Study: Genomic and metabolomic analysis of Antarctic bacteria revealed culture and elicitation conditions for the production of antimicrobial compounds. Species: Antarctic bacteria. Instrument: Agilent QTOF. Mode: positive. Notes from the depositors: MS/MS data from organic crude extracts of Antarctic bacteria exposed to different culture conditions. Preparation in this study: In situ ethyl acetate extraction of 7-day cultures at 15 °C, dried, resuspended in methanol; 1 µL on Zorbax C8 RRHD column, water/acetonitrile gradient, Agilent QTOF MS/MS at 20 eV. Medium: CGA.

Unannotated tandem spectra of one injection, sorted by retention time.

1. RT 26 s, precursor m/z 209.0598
(53.989, 7%) (54.984, 9%) (55.043, 49%) (55.931, 5%) (60.955, 16%) (60.986, 100%) (77.038, 26%)

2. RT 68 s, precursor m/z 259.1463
(53.031, 4%) (55.023, 13%) (55.047, 51%) (56.030, 4%) (56.044, 5%) (57.039, 5%) (58.986, 6%) (59.982, 12%) (71.052, 100%) (72.056, 5%) (72.989, 5%) (85.995, 12%) (88.009, 37%) (90.008, 7%)

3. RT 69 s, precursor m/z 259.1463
(53.031, 5%) (55.012, 6%) (55.023, 28%) (55.047, 100%) (56.031, 21%) (56.046, 8%) (57.039, 19%) (58.990, 10%) (59.985, 15%) (61.005, 4%) (71.052, 68%) (72.047, 4%) (72.989, 29%) (77.030, 8%) (88.013, 24%) (128.033, 5%) (172.135, 5%)

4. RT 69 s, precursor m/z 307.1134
(53.032, 13%) (55.047, 17%) (56.937, 31%) (60.950, 15%) (72.977, 28%) (77.029, 22%) (80.039, 22%) (82.948, 30%) (89.026, 18%) (93.044, 100%) (95.940, 20%) (97.925, 20%) (121.010, 20%) (129.057, 14%) (133.018, 18%) (140.033, 15%) (149.057, 12%) (195.065, 15%)

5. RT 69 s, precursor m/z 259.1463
(55.013, 13%) (55.023, 27%) (55.048, 56%) (56.030, 37%) (56.042, 31%) (57.027, 11%) (59.985, 9%) (61.003, 7%) (67.050, 11%) (71.052, 100%) (71.982, 8%) (72.989, 10%) (73.021, 8%) (82.969, 7%) (88.014, 37%) (104.030, 8%) (168.046, 6%) (206.054, 6%)

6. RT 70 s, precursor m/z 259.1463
(53.030, 28%) (55.009, 10%) (55.025, 8%) (55.048, 100%) (56.032, 7%) (56.043, 21%) (59.982, 23%) (65.031, 29%) (67.044, 14%) (70.055, 6%) (71.051, 89%) (85.994, 5%) (88.011, 23%) (104.035, 8%) (118.052, 6%) (145.066, 5%) (165.015, 9%) (173.093, 8%)

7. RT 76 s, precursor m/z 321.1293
(69.012, 26%) (77.017, 100%) (78.009, 15%) (91.027, 13%) (92.023, 12%) (95.022, 9%) (107.945, 17%) (111.007, 8%) (117.035, 26%) (127.022, 15%) (127.988, 22%) (130.034, 9%) (137.037, 11%) (141.163, 3%) (141.965, 4%) (144.082, 8%) (170.039, 11%) (210.002, 23%)

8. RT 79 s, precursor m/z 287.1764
(55.048, 100%) (55.927, 6%) (56.042, 10%) (58.025, 5%) (59.042, 14%) (59.985, 9%) (68.952, 5%) (70.058, 9%) (71.057, 11%) (71.981, 10%) (72.055, 6%) (72.991, 8%) (88.011, 73%) (89.009, 4%) (90.008, 6%) (90.018, 4%) (116.897, 6%) (160.056, 4%)

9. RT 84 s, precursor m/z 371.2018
(60.041, 44%) (66.985, 24%) (67.021, 42%) (68.047, 37%) (77.035, 24%) (84.994, 31%) (120.042, 19%) (121.059, 18%) (130.063, 100%) (133.100, 29%) (148.004, 34%) (153.018, 32%) (158.098, 14%) (168.077, 36%) (196.066, 17%) (197.107, 25%) (199.066, 34%) (284.104, 18%)

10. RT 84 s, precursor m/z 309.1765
(51.017, 58%) (55.049, 41%) (65.953, 53%) (67.045, 54%) (71.052, 100%) (72.037, 52%) (77.031, 42%) (78.026, 30%) (79.045, 51%) (91.045, 36%) (92.047, 44%) (108.060, 38%) (130.053, 33%) (140.030, 36%) (154.050, 78%) (155.055, 58%) (173.076, 30%) (196.073, 45%)

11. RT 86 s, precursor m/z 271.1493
(53.035, 54%) (55.046, 45%) (60.968, 47%) (67.032, 37%) (72.928, 62%) (94.052, 100%) (115.040, 62%) (116.048, 56%) (128.045, 5%) (156.074, 38%) (180.061, 32%) (187.825, 65%) (213.033, 13%)

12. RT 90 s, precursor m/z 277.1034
(55.020, 63%) (56.020, 47%) (69.030, 61%) (71.062, 38%) (77.037, 100%) (80.047, 31%) (92.055, 41%) (112.918, 31%) (116.059, 37%) (122.062, 43%) (123.042, 21%) (141.067, 53%) (146.010, 34%) (149.023, 4%) (156.062, 67%) (157.000, 29%) (193.073, 23%) (262.042, 14%)

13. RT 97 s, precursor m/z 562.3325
(80.985, 11%) (82.059, 13%) (95.069, 15%) (96.067, 47%) (98.965, 73%) (100.100, 19%) (110.961, 18%) (140.052, 100%) (165.006, 26%) (171.993, 20%) (185.007, 17%) (201.083, 34%) (211.102, 21%) (223.061, 14%) (241.055, 17%) (250.076, 14%) (251.023, 28%) (297.085, 17%)

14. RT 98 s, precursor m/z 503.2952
(56.050, 49%) (93.061, 63%) (96.969, 38%) (104.054, 35%) (111.997, 85%) (112.024, 80%) (126.004, 86%) (132.079, 57%) (146.073, 63%) (148.048, 46%) (249.060, 52%) (291.107, 38%) (306.089, 44%) (319.127, 43%) (321.107, 100%) (341.142, 50%) (418.161, 44%) (450.177, 40%)

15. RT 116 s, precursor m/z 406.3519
(55.027, 8%) (57.042, 38%) (58.038, 15%) (59.039, 5%) (68.022, 5%) (70.039, 100%) (71.038, 5%) (72.056, 6%) (84.055, 9%) (86.073, 16%) (88.056, 5%) (114.073, 4%) (118.070, 3%) (119.073, 4%) (317.163, 4%) (331.690, 3%)

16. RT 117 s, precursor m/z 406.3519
(55.025, 13%) (56.021, 10%) (57.042, 45%) (58.037, 37%) (68.023, 7%) (70.039, 100%) (71.059, 7%) (72.021, 4%) (72.053, 13%) (74.038, 4%) (83.040, 4%) (84.061, 4%) (86.072, 8%) (102.071, 4%) (114.079, 5%) (248.154, 6%)

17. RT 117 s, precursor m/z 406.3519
(55.047, 10%) (57.064, 28%) (58.058, 16%) (60.035, 4%) (68.041, 10%) (70.058, 100%) (71.060, 8%) (71.077, 4%) (72.073, 8%) (82.054, 4%) (84.070, 6%) (85.020, 3%) (86.085, 3%) (98.964, 3%) (102.077, 4%) (103.048, 5%) (210.192, 4%)

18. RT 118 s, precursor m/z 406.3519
(55.049, 11%) (56.933, 7%) (57.063, 41%) (58.057, 15%) (59.032, 5%) (61.020, 7%) (70.057, 100%) (71.062, 8%) (71.080, 6%) (72.072, 17%) (84.069, 14%) (86.085, 6%) (88.068, 7%) (95.041, 6%) (118.067, 5%) (210.191, 6%) (242.948, 7%) (370.131, 7%)

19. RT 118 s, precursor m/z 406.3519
(52.026, 4%) (55.045, 11%) (56.043, 24%) (57.063, 55%) (58.056, 6%) (58.067, 11%) (70.057, 100%) (71.059, 15%) (72.073, 21%) (81.056, 3%) (86.091, 6%) (88.066, 8%) (100.062, 6%) (104.043, 5%)

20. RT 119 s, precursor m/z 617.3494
(57.026, 64%) (58.028, 19%) (67.048, 100%) (70.057, 29%) (71.001, 13%) (83.041, 26%) (89.067, 8%) (93.058, 37%) (107.068, 31%) (109.086, 69%) (111.025, 13%) (135.061, 12%) (187.082, 18%) (199.018, 11%) (227.035, 16%) (277.130, 27%) (283.109, 5%)

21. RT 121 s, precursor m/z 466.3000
(53.032, 10%) (55.011, 18%) (55.047, 34%) (57.027, 40%) (61.020, 9%) (67.045, 6%) (69.062, 100%) (70.064, 12%) (71.041, 76%) (72.040, 5%) (73.058, 28%) (83.038, 11%) (83.074, 10%) (85.017, 15%) (89.016, 5%) (89.029, 6%) (109.093, 6%) (136.101, 8%)

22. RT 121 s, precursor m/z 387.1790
(51.017, 6%) (77.030, 54%) (78.033, 8%) (79.045, 48%) (91.043, 4%) (103.041, 33%) (105.058, 100%) (106.061, 10%)

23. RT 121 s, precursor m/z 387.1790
(51.017, 5%) (65.030, 3%) (77.030, 51%) (78.033, 6%) (79.045, 46%) (91.045, 7%) (103.042, 18%) (104.048, 4%) (105.058, 100%) (106.064, 8%)

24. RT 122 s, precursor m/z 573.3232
(55.049, 100%) (57.064, 13%) (67.047, 59%) (69.060, 43%) (71.036, 3%) (81.065, 24%) (87.031, 29%) (127.022, 19%) (194.074, 19%) (216.047, 24%) (274.128, 12%) (435.018, 10%) (459.178, 3%)

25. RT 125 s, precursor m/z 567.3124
(57.028, 100%) (71.039, 4%) (83.079, 28%) (85.019, 5%) (102.039, 11%) (207.068, 34%) (237.118, 38%)

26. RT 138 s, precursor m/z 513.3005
(57.063, 100%) (58.057, 53%) (59.038, 45%) (70.056, 83%) (78.025, 57%) (89.050, 71%) (91.042, 37%) (93.059, 32%) (100.973, 38%) (105.056, 59%) (106.060, 42%) (144.059, 61%) (166.049, 45%) (187.030, 39%) (260.087, 40%) (284.094, 31%) (296.087, 34%) (356.158, 44%)

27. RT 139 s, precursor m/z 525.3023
(55.048, 26%) (57.025, 18%) (57.064, 100%) (58.064, 13%) (69.061, 9%) (71.077, 40%) (73.053, 19%) (85.094, 28%) (88.996, 8%) (89.049, 74%) (105.057, 11%) (122.990, 8%) (128.041, 9%) (186.099, 16%) (206.092, 7%) (208.113, 10%) (338.124, 16%) (342.062, 10%)

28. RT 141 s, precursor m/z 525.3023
(57.031, 100%) (86.029, 42%) (137.054, 36%) (275.104, 38%) (286.141, 22%) (295.151, 4%) (296.153, 77%)

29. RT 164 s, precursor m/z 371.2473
(157.089, 10%) (158.096, 5%) (182.097, 9%) (184.111, 22%) (325.167, 10%) (339.185, 100%) (340.188, 30%) (341.196, 4%) (355.212, 3%)

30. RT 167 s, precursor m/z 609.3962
(55.018, 26%) (71.017, 35%) (81.031, 24%) (81.065, 32%) (88.022, 35%) (107.081, 56%) (129.066, 22%) (135.083, 100%) (156.091, 32%) (159.099, 50%) (178.122, 26%) (191.136, 20%) (205.120, 62%) (218.092, 37%) (240.180, 50%) (247.109, 16%) (254.049, 14%) (291.181, 25%)

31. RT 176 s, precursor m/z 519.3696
(57.070, 100%) (58.073, 4%) (77.036, 9%) (79.988, 5%) (91.052, 8%) (119.087, 4%) (132.090, 4%) (133.098, 5%) (147.113, 4%) (156.022, 9%) (157.023, 5%) (158.099, 4%) (174.029, 8%) (198.123, 9%) (250.059, 62%) (251.066, 15%) (306.118, 3%)

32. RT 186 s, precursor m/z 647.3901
(53.043, 25%) (69.034, 100%) (83.044, 55%) (91.052, 11%) (93.077, 22%) (99.043, 22%) (105.068, 57%) (119.083, 58%) (239.078, 4%) (344.310, 30%) (432.163, 10%) (489.298, 9%) (522.281, 27%) (577.538, 41%)

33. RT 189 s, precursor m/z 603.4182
(57.072, 29%) (62.894, 28%) (86.098, 7%) (88.075, 68%) (121.061, 100%) (167.070, 74%) (182.078, 15%) (199.135, 4%) (206.124, 17%) (223.129, 11%) (237.100, 25%) (307.219, 13%) (332.213, 11%) (366.176, 17%) (371.227, 13%) (404.208, 12%) (479.255, 22%)

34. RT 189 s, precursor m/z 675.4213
(62.978, 22%) (69.033, 33%) (91.050, 42%) (107.083, 100%) (119.085, 81%) (121.067, 18%) (129.051, 34%) (130.068, 24%) (131.077, 18%) (133.096, 30%) (157.069, 5%) (161.097, 13%) (164.106, 42%) (176.913, 12%) (183.110, 32%) (204.103, 19%) (419.181, 28%)

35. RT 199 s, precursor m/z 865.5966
(57.032, 9%) (57.068, 12%) (85.105, 10%) (88.107, 11%) (93.074, 9%) (102.091, 10%) (169.041, 16%) (174.129, 9%) (187.054, 17%) (213.047, 9%) (237.145, 100%) (238.147, 13%) (238.253, 8%) (281.052, 9%) (383.199, 13%) (383.216, 19%) (384.205, 10%) (506.386, 11%)

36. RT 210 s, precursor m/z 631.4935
(55.054, 4%) (57.069, 100%) (58.072, 9%) (91.052, 4%) (147.114, 5%) (170.033, 6%) (174.028, 7%) (184.047, 7%) (212.081, 4%) (226.092, 10%) (230.090, 4%) (250.058, 50%) (251.074, 5%) (306.122, 52%) (307.127, 7%) (362.185, 23%) (363.184, 8%) (418.242, 6%)
